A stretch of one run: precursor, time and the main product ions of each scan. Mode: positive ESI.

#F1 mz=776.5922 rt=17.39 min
```
92.0739/6
111.9374/6
184.0736/58
193.0576/8
193.0731/6
195.1172/7
219.9012/6
224.0939/6
231.0165/7
240.9588/7
248.2386/24
250.2528/16
282.0536/8
310.7967/7
369.2083/6
389.2054/9
411.6906/7
433.9927/7
442.7218/7
448.2834/100
460.1248/7
492.3486/38
494.2577/7
527.5239/6
530.7518/7
545.5635/7
693.4990/7
```

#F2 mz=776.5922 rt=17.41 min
```
184.0694/6
448.3166/100
451.3474/5
492.3889/31
591.3886/8
593.4091/5
596.7144/13
614.7286/8
641.2271/10
658.5089/5
691.3524/8
702.5048/8
711.3322/4
713.0987/8
716.4809/6
717.3455/14
718.6702/21
732.2501/6
740.5409/12
741.6611/12
742.5371/5
747.3922/6
757.5817/5
758.5782/20
759.5820/44
```

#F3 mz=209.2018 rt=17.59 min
```
127.1078/5
135.1656/6
149.0273/61
151.1652/10
166.2032/12
167.1049/38
181.1258/9
182.2159/57
191.1606/100
192.1987/22
```

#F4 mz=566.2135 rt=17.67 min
```
237.0549/100
311.0405/15
371.1133/5
385.1385/5
445.0898/6
548.4195/4
549.2763/6
```

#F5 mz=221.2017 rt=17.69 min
```
111.0865/5
123.1272/5
133.1644/18
148.8930/5
151.1644/9
161.1675/27
162.0617/6
163.1395/30
164.2068/4
165.1814/8
175.1295/45
177.1205/8
179.1788/17
193.2379/16
203.1253/100
204.1869/35
```

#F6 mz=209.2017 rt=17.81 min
```
139.1498/38
149.0682/51
151.1820/5
152.1570/30
163.1718/11
167.1064/37
167.9698/5
177.1151/5
181.1103/8
182.2239/64
191.0461/100
```

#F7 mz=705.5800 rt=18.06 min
```
184.0738/100
185.0773/27
186.0780/10
```

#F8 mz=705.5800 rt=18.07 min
```
184.0487/100
185.0729/27
186.0648/10
686.6718/4
687.6506/14
```

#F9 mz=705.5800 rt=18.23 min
```
184.0739/100
185.0774/26
186.0782/10
```

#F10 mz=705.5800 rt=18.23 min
```
184.0494/100
184.9999/28
186.0384/11
686.6065/4
687.6122/14
```

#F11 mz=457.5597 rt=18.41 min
```
121.0173/100
439.2413/5
```

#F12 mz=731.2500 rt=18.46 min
```
184.0738/100
185.0774/14
237.0801/65
238.0806/25
```

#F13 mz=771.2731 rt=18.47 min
```
124.8670/4
162.9561/100
184.0741/50
549.4886/13
550.4968/7
663.0347/4
711.4324/30
712.4382/14
```

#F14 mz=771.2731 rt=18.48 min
```
711.4698/100
712.4579/56
```

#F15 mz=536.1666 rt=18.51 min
```
147.0662/15
149.0454/45
167.0559/5
221.0851/14
223.0645/10
281.0521/100
299.0626/60
326.9668/13
341.0188/16
344.9774/16
359.0299/9
415.0381/50
```

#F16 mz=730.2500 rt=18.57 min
```
184.0780/16
237.0898/11
681.2058/100
```

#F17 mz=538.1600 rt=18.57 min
```
147.0660/28
149.0453/74
150.0439/7
151.0419/19
167.0558/8
221.0849/16
222.0851/5
223.0663/12
225.0591/7
239.0957/5
281.0521/87
282.0524/40
283.0493/100
299.0625/48
300.0628/25
301.0602/62
326.9641/7
327.9658/4
328.9640/17
341.0187/8
342.0191/7
343.0165/19
344.9771/10
345.9779/6
346.9748/22
361.0277/15
415.0392/9
416.0390/13
417.0359/74
```

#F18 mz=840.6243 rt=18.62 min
```
526.3442/13
655.6168/80
754.7732/5
755.5824/100
780.5222/19
781.5289/7
782.5927/12
```

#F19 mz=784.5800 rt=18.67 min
```
184.0772/100
185.0338/22
186.0230/10
```

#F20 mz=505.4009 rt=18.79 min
```
183.0777/4
241.1587/5
251.1836/5
253.1806/7
283.0359/14
293.2408/5
304.0851/4
305.1445/6
317.2356/5
342.1798/5
343.0526/7
361.1467/5
373.1003/5
375.2475/6
384.3917/7
407.2775/4
416.9571/9
429.0962/9
431.4287/6
443.3195/6
444.4983/11
445.3455/18
446.4810/20
447.3089/26
449.3780/4
451.2742/5
461.0892/8
469.4033/16
470.3499/6
473.4753/6
475.3573/6
486.6751/8
487.4191/60
488.2934/60
496.8707/100
497.5224/30
```

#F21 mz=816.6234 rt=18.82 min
```
478.4258/13
502.3958/53
547.4639/4
631.6617/62
633.1047/8
636.7398/4
675.4208/43
676.4990/4
687.8422/8
688.9862/12
728.4137/5
731.4355/6
755.3494/5
756.4416/9
757.5533/21
758.7548/100
772.4301/4
773.3582/6
780.7005/21
781.7158/10
782.7629/4
786.2982/8
797.8668/12
798.9324/26
799.8061/61
```

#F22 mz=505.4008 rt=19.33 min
```
195.2370/5
201.1830/5
261.1465/4
295.3112/7
329.3375/5
337.3349/6
354.9883/4
377.4424/6
378.1873/4
381.3092/5
385.3750/5
387.2188/6
405.4102/4
407.3266/19
411.9329/10
413.0789/6
415.0838/6
417.3298/9
421.0234/11
428.1518/5
429.3329/6
431.4933/6
445.2096/26
446.4135/9
447.1365/28
449.3912/14
470.1560/8
474.9397/11
487.3383/83
488.1972/63
488.9152/6
496.8610/100
497.5155/63
```

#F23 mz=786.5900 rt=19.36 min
```
184.0535/100
185.0024/25
185.9990/10
```

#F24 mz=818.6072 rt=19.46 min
```
184.0301/100
759.5414/30
```

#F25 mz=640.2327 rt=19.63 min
```
237.0672/100
311.0628/16
371.0742/15
385.0214/7
459.1901/5
623.5538/10
```

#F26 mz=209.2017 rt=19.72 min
```
124.1394/11
139.1557/33
149.0433/54
151.1343/12
152.1655/41
153.1304/17
167.1706/39
182.2145/67
191.1228/100
192.2169/20
206.2362/5
```

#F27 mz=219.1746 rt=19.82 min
```
111.1118/1
135.1241/1
145.1779/1
147.1046/1
159.0503/20
160.1100/2
161.1367/5
173.1294/3
175.1775/3
177.1068/2
178.0682/2
191.0382/3
201.1763/10
203.2154/9
219.1743/100
```

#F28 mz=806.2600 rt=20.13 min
```
237.0802/100
238.0806/28
239.0766/28
311.0989/6
```

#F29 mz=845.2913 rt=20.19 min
```
309.2398/7
311.3542/8
453.4475/10
478.3914/97
479.4384/31
504.3619/95
505.4778/46
506.3699/13
546.3162/7
561.4073/11
562.4587/15
587.3969/9
588.5240/11
605.8373/7
716.7703/13
717.5286/8
721.5432/7
740.7461/7
760.6895/98
774.6390/82
782.9360/9
783.5548/13
784.5333/100
785.6856/63
786.5833/16
787.8105/8
788.4757/14
789.5276/8
790.1392/7
798.7139/18
799.5074/10
808.7003/9
815.2394/26
817.4569/6
827.4921/19
832.6202/9
```

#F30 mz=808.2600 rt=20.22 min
```
184.0733/8
237.0799/100
238.0804/51
239.0763/66
240.0768/12
241.0707/5
264.2691/9
265.2727/5
311.0990/4
313.0949/4
625.5243/4
```

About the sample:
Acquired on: LTQ Velos ETD
Study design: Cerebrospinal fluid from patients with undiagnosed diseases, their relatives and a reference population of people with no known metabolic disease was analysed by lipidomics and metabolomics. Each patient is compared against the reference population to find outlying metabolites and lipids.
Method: LC-MS/MS lipidomics, positive mode
Run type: pooled QC
Study: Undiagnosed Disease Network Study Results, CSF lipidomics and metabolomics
